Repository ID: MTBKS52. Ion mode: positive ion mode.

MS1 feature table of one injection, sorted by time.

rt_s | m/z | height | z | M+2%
1009 | 664.668 | 2.8e1 | - | -
1009 | 660.622 | 2.5e1 | - | -
1009 | 593.593 | 2.2e1 | - | -
1009 | 638.647 | 2.1e1 | - | -
1009 | 645.610 | 1.7e1 | - | -
1009 | 139.992 | 1.3e1 | - | -
1010 | 217.104 | 2.8e1 | - | -
1010 | 583.599 | 2.3e1 | - | -
1010 | 684.621 | 1.4e1 | - | -
1010 | 313.238 | 3.0e1 | - | -
1010 | 600.532 | 2.7e1 | - | -
1010 | 528.554 | 1.2e1 | - | -
1011 | 636.632 | 3.6e1 | - | -
1011 | 401.288 | 3.4e1 | - | -
1011 | 408.348 | 1.2e1 | - | -
1011 | 560.516 | 2.5e1 | - | -
1011 | 652.668 | 2.4e1 | - | -
1011 | 173.077 | 9.1e0 | - | -
1012 | 604.576 | 3.9e1 | - | -
1012 | 650.654 | 3.5e1 | - | -
1012 | 624.631 | 2.9e1 | - | -
1012 | 593.582 | 2.8e1 | - | -
1012 | 526.523 | 2.5e1 | - | -
1012 | 112.086 | 1.9e1 | - | -
1012 | 597.610 | 1.7e1 | - | -
1012 | 518.445 | 1.6e1 | - | -
1012 | 704.710 | 1.5e1 | - | -
1012 | 355.278 | 2.2e1 | - | -
1012 | 587.525 | 2.1e1 | - | -
1012 | 665.671 | 1.8e1 | - | -
1012 | 261.130 | 1.8e1 | - | -
1013 | 590.557 | 4.4e1 | - | -
1013 | 666.666 | 2.3e1 | - | -
1013 | 380.334 | 1.8e1 | - | -
1013 | 680.711 | 1.2e1 | - | -
1013 | 714.607 | 9.5e0 | - | -
1013 | 634.623 | 4.3e1 | - | -
1013 | 632.598 | 3.9e1 | - | -
1013 | 658.635 | 2.9e1 | - | -
1013 | 574.521 | 2.7e1 | - | -
1013 | 147.935 | 1.2e1 | - | -
1014 | 670.622 | 1.5e1 | - | -
1014 | 764.534 | 1.5e1 | 1 | -
1014 | 706.729 | 1.2e1 | - | -
1014 | 524.521 | 3.7e1 | - | -
1014 | 543.445 | 1.5e1 | - | -
1014 | 748.543 | 9.3e0 | - | -
1015 | 644.603 | 3.3e1 | - | -
1015 | 658.517 | 1.8e1 | - | -
1015 | 647.608 | 1.7e1 | - | -
1015 | 564.544 | 4.8e1 | - | -
1015 | 618.585 | 4.5e1 | - | -
1015 | 630.587 | 4.5e1 | - | -
1015 | 648.640 | 3.9e1 | - | -
1015 | 650.641 | 2.6e1 | - | -
1015 | 129.990 | 2.1e1 | - | -
1015 | 664.462 | 1.7e1 | - | -
1015 | 511.496 | 1.2e1 | - | -
1015 | 229.146 | 1.1e1 | - | -
1016 | 338.339 | 4.5e1 | - | -
1016 | 576.551 | 4.2e1 | - | -
1016 | 582.585 | 3.6e1 | - | -
1016 | 399.299 | 2.9e1 | - | -
1016 | 616.566 | 2.6e1 | - | -
1016 | 487.355 | 2.5e1 | - | -
1016 | 508.477 | 2.3e1 | - | -
1016 | 664.475 | 1.9e1 | - | -
1016 | 341.272 | 1.9e1 | - | -
1016 | 497.482 | 1.5e1 | - | -
1016 | 182.190 | 4.7e1 | - | -
1016 | 562.532 | 3.6e1 | - | -
1016 | 646.628 | 3.3e1 | - | -
1016 | 628.576 | 2.3e1 | - | -
1016 | 518.464 | 1.9e1 | - | -
1016 | 702.681 | 1.4e1 | - | -
1017 | 541.120 | 4.2e1 | - | -
1017 | 648.625 | 3.5e1 | - | -
1017 | 217.107 | 3.4e1 | - | -
1017 | 522.497 | 3.1e1 | - | -
1017 | 637.646 | 2.0e1 | - | -
1017 | 494.450 | 1.9e1 | - | -
1017 | 621.604 | 1.7e1 | - | -
1017 | 643.575 | 1.7e1 | - | -
1017 | 528.560 | 1.3e1 | - | -
1017 | 658.605 | 3.4e1 | - | -
1017 | 662.648 | 3.2e1 | - | -
1017 | 443.332 | 2.6e1 | - | -
1017 | 672.638 | 2.0e1 | - | -
1017 | 368.302 | 8.1e0 | - | -
1018 | 663.468 | 4.5e1 | - | -
1018 | 622.622 | 4.0e1 | - | -
1018 | 602.562 | 3.3e1 | - | -
1018 | 614.556 | 2.0e1 | - | -
1018 | 141.963 | 2.0e1 | - | -
1018 | 498.497 | 2.0e1 | - | -
1018 | 656.619 | 1.6e1 | - | -
1018 | 491.426 | 1.2e1 | - | -
1018 | 504.444 | 1.2e1 | - | -
1018 | 638.647 | 3.4e1 | - | -
1018 | 588.544 | 3.1e1 | - | -
1018 | 660.638 | 3.0e1 | - | -
1018 | 551.525 | 2.7e1 | - | -
1018 | 565.551 | 2.7e1 | - | -
1018 | 583.598 | 2.4e1 | - | -
1018 | 549.522 | 2.0e1 | - | -
1019 | 649.645 | 2.2e1 | - | -
1019 | 482.469 | 1.7e1 | - | -
1019 | 136.021 | 1.3e1 | - | -
1019 | 650.651 | 3.7e1 | - | -
1019 | 540.553 | 2.7e1 | - | -
1019 | 563.531 | 2.2e1 | - | -
1019 | 719.539 | 2.0e1 | - | -
1019 | 129.992 | 2.0e1 | - | -
1019 | 392.285 | 1.9e1 | - | -
1019 | 136.025 | 1.2e1 | - | -
1020 | 546.498 | 2.4e1 | - | -
1020 | 327.255 | 1.2e1 | - | -
1020 | 313.235 | 3.1e1 | - | -
1020 | 385.289 | 2.9e1 | - | -
1020 | 733.558 | 2.4e1 | - | -
1020 | 705.531 | 2.2e1 | - | -
1021 | 582.593 | 4.6e1 | - | -
1021 | 958.556 | 3.7e1 | - | -
1021 | 534.501 | 3.1e1 | - | -
1021 | 531.387 | 2.7e1 | - | -
1021 | 704.691 | 2.3e1 | - | -
1021 | 331.215 | 2.0e1 | - | -
1021 | 124.089 | 1.3e1 | - | -
1021 | 607.598 | 3.8e1 | - | -
1021 | 510.490 | 3.0e1 | - | -
1021 | 579.568 | 2.7e1 | - | -
1021 | 574.527 | 2.7e1 | - | -
1021 | 637.628 | 2.4e1 | - | -
1021 | 482.387 | 1.3e1 | - | -
1022 | 678.681 | 3.0e1 | - | -
1022 | 570.462 | 2.4e1 | - | -
1022 | 589.557 | 2.3e1 | - | -
1022 | 703.534 | 1.6e1 | - | -
1022 | 141.957 | 1.4e1 | - | -
1022 | 579.408 | 1.0e1 | - | -
1022 | 596.608 | 4.6e1 | - | -
1022 | 664.669 | 3.4e1 | - | -
1022 | 149.028 | 2.6e1 | - | -
1022 | 651.648 | 1.9e1 | - | -
1022 | 513.523 | 1.3e1 | - | -
1022 | 147.936 | 1.2e1 | - | -
1023 | 595.592 | 3.1e1 | - | -
1023 | 531.371 | 2.0e1 | - | -
1023 | 493.446 | 1.5e1 | - | -
1023 | 602.556 | 3.3e1 | - | -
1023 | 956.625 | 2.6e1 | - | -
1023 | 975.535 | 2.4e1 | - | -
1023 | 721.495 | 1.6e1 | - | -
1024 | 550.533 | 4.3e1 | - | -
1024 | 623.620 | 2.4e1 | - | -
1024 | 478.432 | 1.1e1 | - | -
1024 | 624.638 | 3.9e1 | - | -
1024 | 562.525 | 3.5e1 | - | -
1024 | 853.468 | 3.3e1 | 1 | -
1024 | 399.304 | 3.3e1 | - | -
1024 | 485.369 | 2.2e1 | - | -
1024 | 968.620 | 1.8e1 | - | -
1025 | 662.652 | 3.9e1 | - | -
1025 | 650.649 | 3.7e1 | - | -
1025 | 672.632 | 2.9e1 | - | -
1025 | 894.502 | 2.3e1 | - | -
1025 | 558.476 | 1.8e1 | - | -
1025 | 915.474 | 1.5e1 | - | -
1025 | 664.470 | 1.2e1 | - | -
1025 | 704.715 | 1.2e1 | - | -
1025 | 581.588 | 3.6e1 | - | -
1025 | 385.297 | 3.0e1 | - | -
1025 | 652.667 | 2.9e1 | - | -
1025 | 341.273 | 2.3e1 | - | -
1025 | 529.436 | 2.3e1 | - | -
1025 | 569.581 | 2.2e1 | - | -
1025 | 494.463 | 1.8e1 | - | -
1025 | 657.613 | 1.5e1 | - | -
1026 | 552.547 | 4.7e1 | 1 | -
1026 | 357.268 | 4.3e1 | - | -
1026 | 690.683 | 3.0e1 | - | -
1026 | 103.958 | 2.8e1 | - | -
1026 | 619.602 | 2.6e1 | - | -
1026 | 507.451 | 2.5e1 | - | -
1026 | 371.270 | 2.1e1 | - | -
1026 | 394.350 | 1.9e1 | - | -
1026 | 111.019 | 1.6e1 | - | -
1026 | 627.550 | 1.4e1 | - | -
1026 | 576.549 | 4.7e1 | - | -
1026 | 853.448 | 2.9e1 | - | -
1026 | 651.669 | 2.9e1 | - | -
1026 | 510.502 | 2.8e1 | - | -
1026 | 273.165 | 2.4e1 | - | -
1026 | 393.298 | 2.2e1 | - | -
1026 | 415.293 | 2.1e1 | - | -
1026 | 670.623 | 2.0e1 | - | -
1026 | 509.482 | 1.5e1 | - | -
1026 | 561.523 | 1.5e1 | - | -
1027 | 540.537 | 4.4e1 | - | -
1027 | 391.288 | 3.1e1 | - | -
